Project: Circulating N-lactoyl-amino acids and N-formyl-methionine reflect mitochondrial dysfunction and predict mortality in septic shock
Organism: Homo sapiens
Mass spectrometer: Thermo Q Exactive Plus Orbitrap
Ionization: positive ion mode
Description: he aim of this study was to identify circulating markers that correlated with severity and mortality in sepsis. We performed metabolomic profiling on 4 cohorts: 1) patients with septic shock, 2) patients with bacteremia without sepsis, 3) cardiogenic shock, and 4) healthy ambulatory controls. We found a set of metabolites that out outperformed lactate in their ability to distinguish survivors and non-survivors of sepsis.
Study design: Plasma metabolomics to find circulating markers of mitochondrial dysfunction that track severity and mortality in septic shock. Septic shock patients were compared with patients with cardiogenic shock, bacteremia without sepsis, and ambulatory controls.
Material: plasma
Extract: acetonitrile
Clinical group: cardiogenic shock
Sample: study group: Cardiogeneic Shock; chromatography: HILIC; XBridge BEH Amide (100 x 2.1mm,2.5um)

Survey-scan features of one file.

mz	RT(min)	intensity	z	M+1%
737.709	5.48	3.1e5	-	-
474.802	5.48	2.9e5	-	-
826.776	5.48	2.8e5	-	-
639.734	5.48	2.7e5	-	-
964.675	5.48	2.7e5	-	-
735.716	5.48	2.7e5	-	-
904.644	5.48	2.6e5	-	-
534.805	5.48	2.5e5	-	-
416.855	5.48	2.4e5	-	-
902.648	5.48	2.3e5	1	67
124.923	5.48	2.0e5	-	-
83.222	5.48	1.9e5	-	-
728.758	5.48	1.7e5	-	-
572.780	5.48	1.6e5	-	-
510.741	5.48	1.5e5	-	-
934.661	5.48	1.5e5	-	-
136.071	5.48	1.4e5	-	-
953.634	5.48	1.3e5	-	-
362.905	5.48	1.3e5	-	-
222.900	5.48	1.3e5	-	-
552.808	5.48	1.3e5	-	-
278.848	5.48	9.7e4	-	-
355.012	5.48	8.2e4	-	-
264.928	5.48	8.0e4	-	-
294.880	5.50	4.2e5	-	-
474.784	5.50	3.9e5	-	-
110.027	5.50	2.7e5	-	-
434.829	5.50	1.7e5	-	-
634.783	5.50	1.3e5	-	-
182.888	5.50	9.3e4	-	-
660.862	5.52	9.5e5	-	-
756.838	5.52	5.2e5	-	-
753.828	5.52	5.2e5	-	-
207.978	5.52	3.2e5	-	-
695.784	5.52	3.2e5	-	-
755.827	5.52	3.0e5	-	-
793.762	5.52	2.6e5	-	-
796.773	5.52	2.5e5	-	-
265.035	5.52	2.4e5	-	-
600.819	5.52	2.2e5	-	-
79.990	5.52	2.1e5	-	-
561.852	5.52	1.4e5	-	-
91.054	5.52	7.7e4	-	-
464.906	5.54	9.5e5	-	-
684.878	5.54	7.0e5	-	-
690.898	5.54	6.5e5	-	-
494.944	5.54	6.3e5	-	-
392.944	5.54	6.1e5	-	-
132.066	5.54	6.0e5	-	-
121.923	5.54	5.6e5	-	-
363.901	5.54	5.0e5	-	-
321.908	5.54	5.0e5	-	-
398.965	5.54	4.9e5	-	-
366.911	5.54	4.9e5	-	-
300.988	5.54	4.7e5	-	-
591.909	5.54	4.6e5	-	-
324.918	5.54	4.3e5	-	-
499.832	5.54	4.2e5	-	-
502.843	5.54	4.1e5	-	-
406.863	5.54	3.5e5	-	-
403.853	5.54	3.4e5	-	-
559.853	5.54	3.4e5	-	-
226.941	5.54	3.2e5	-	-
368.926	5.54	3.2e5	-	-
365.916	5.54	3.0e5	-	-
698.796	5.54	2.9e5	-	-
461.877	5.54	2.8e5	-	-
464.887	5.54	2.8e5	-	-
588.899	5.54	2.6e5	-	-
660.837	5.54	2.6e5	-	-
172.973	5.54	2.5e5	-	-
597.808	5.54	2.5e5	-	-
94.926	5.54	2.4e5	-	-
518.874	5.54	2.4e5	-	-
223.931	5.54	2.3e5	-	-
417.887	5.54	2.2e5	-	-
420.897	5.54	2.1e5	-	-
515.864	5.54	2.1e5	-	-
403.835	5.54	2.0e5	-	-
345.946	5.54	1.9e5	-	-
359.845	5.54	1.9e5	-	-
166.964	5.54	1.8e5	-	-
305.877	5.54	1.7e5	-	-
348.957	5.54	1.6e5	-	-
308.887	5.54	1.6e5	-	-
137.817	5.54	1.4e5	-	-
153.003	5.54	1.4e5	-	-
795.763	5.54	1.3e5	-	-
504.822	5.54	1.2e5	-	-
659.807	5.54	7.9e4	-	-
422.983	5.56	6.5e5	-	-
425.994	5.56	6.5e5	-	-
294.968	5.56	5.7e5	-	-
306.889	5.56	5.6e5	-	-
303.879	5.56	5.2e5	-	-
562.863	5.56	2.7e5	-	-
94.926	5.56	2.3e5	-	-
138.933	5.56	2.0e5	-	-
406.845	5.56	2.0e5	-	-
365.879	5.56	1.6e5	-	-
362.855	5.56	1.6e5	-	-
140.918	5.56	1.5e5	-	-
180.878	5.56	1.1e5	-	-
79.925	5.56	9.4e4	-	-
96.934	5.56	8.8e4	-	-
246.004	5.58	8.7e5	-	-
213.005	5.58	7.3e5	-	-
308.984	5.58	7.3e5	-	-
155.041	5.58	6.1e5	-	-
343.981	5.58	3.6e5	-	-
501.812	5.58	1.2e5	-	-
564.842	5.58	1.2e5	-	-
314.787	5.61	9.6e5	-	-
298.045	5.61	7.7e5	-	-
276.831	5.61	6.7e5	-	-
412.764	5.61	3.6e5	-	-
474.764	5.61	2.9e5	-	-
203.139	5.61	2.9e5	-	-
234.840	5.61	2.3e5	-	-
378.786	5.61	2.0e5	-	-
132.102	5.61	8.0e4	-	-
208.119	5.63	9.0e5	-	-
170.092	5.63	7.0e5	-	-
232.842	5.63	6.8e5	-	-
118.061	5.63	5.7e5	-	-
376.788	5.63	4.4e5	-	-
142.993	5.63	3.9e5	-	-
316.785	5.63	3.2e5	-	-
74.060	5.63	2.9e5	-	-
476.744	5.63	2.4e5	-	-
278.830	5.63	1.8e5	-	-
338.831	5.63	1.5e5	-	-
99.055	5.63	9.4e4	-	-
101.017	5.63	8.8e4	-	-
379.286	5.65	7.5e5	-	-
178.951	5.65	4.0e5	-	-
176.128	5.65	1.8e5	-	-
124.087	5.65	1.4e5	-	-
317.056	5.67	9.7e5	-	-
102.091	5.67	5.4e5	-	-
229.155	5.67	5.4e5	-	-
98.058	5.69	6.4e5	-	-
414.898	5.69	5.5e5	-	-
339.038	5.69	4.4e5	-	-
149.993	5.69	3.6e5	-	-
628.959	5.71	9.5e5	-	-
800.951	5.71	8.5e5	-	-
587.957	5.71	8.3e5	-	-
882.954	5.71	6.2e5	-	-
410.038	5.71	5.0e5	-	-
505.955	5.71	5.0e5	-	-
492.041	5.71	4.6e5	-	-
465.041	5.71	4.4e5	-	-
964.956	5.71	3.8e5	-	-
104.957	5.73	8.4e5	-	-
710.961	5.73	7.1e5	-	-
337.036	5.73	5.6e5	-	-
858.992	5.73	5.3e5	-	-
792.964	5.73	5.2e5	-	-
104.980	5.73	4.6e5	-	-
186.910	5.73	4.3e5	-	-
105.004	5.73	4.2e5	-	-
462.031	5.73	3.6e5	-	-
574.044	5.73	3.6e5	-	-
226.976	5.73	3.2e5	-	-
821.985	5.73	2.3e5	-	-
658.479	5.73	2.1e5	-	-
534.494	5.75	8.4e5	-	-
588.479	5.75	6.3e5	-	-
128.948	5.75	6.2e5	-	-
845.024	5.75	6.1e5	-	-
251.983	5.75	5.4e5	-	-
925.523	5.75	3.5e5	-	-
380.028	5.75	3.4e5	-	-
739.502	5.75	3.3e5	-	-
434.984	5.75	3.2e5	-	-
336.986	5.77	9.6e5	-	-
694.024	5.77	9.5e5	-	-
418.989	5.77	9.2e5	-	-
555.986	5.77	8.8e5	-	-
241.998	5.77	8.8e5	-	-
637.988	5.77	8.0e5	-	-
553.980	5.77	7.7e5	-	-
776.027	5.77	7.5e5	-	-
778.033	5.77	7.3e5	-	-
720.516	5.77	7.1e5	-	-
500.991	5.77	6.7e5	-	-
473.984	5.77	6.7e5	-	-
635.982	5.77	6.3e5	-	-
78.046	5.77	6.1e5	-	-
389.973	5.77	5.8e5	-	-
301.990	5.77	5.7e5	-	-
679.515	5.77	5.6e5	-	-
535.497	5.77	5.4e5	-	-
471.976	5.77	5.1e5	-	-
575.495	5.77	4.2e5	-	-
76.039	5.77	4.1e5	-	-
617.500	5.77	4.1e5	-	-
740.504	5.77	4.1e5	-	-
547.477	5.77	3.7e5	-	-
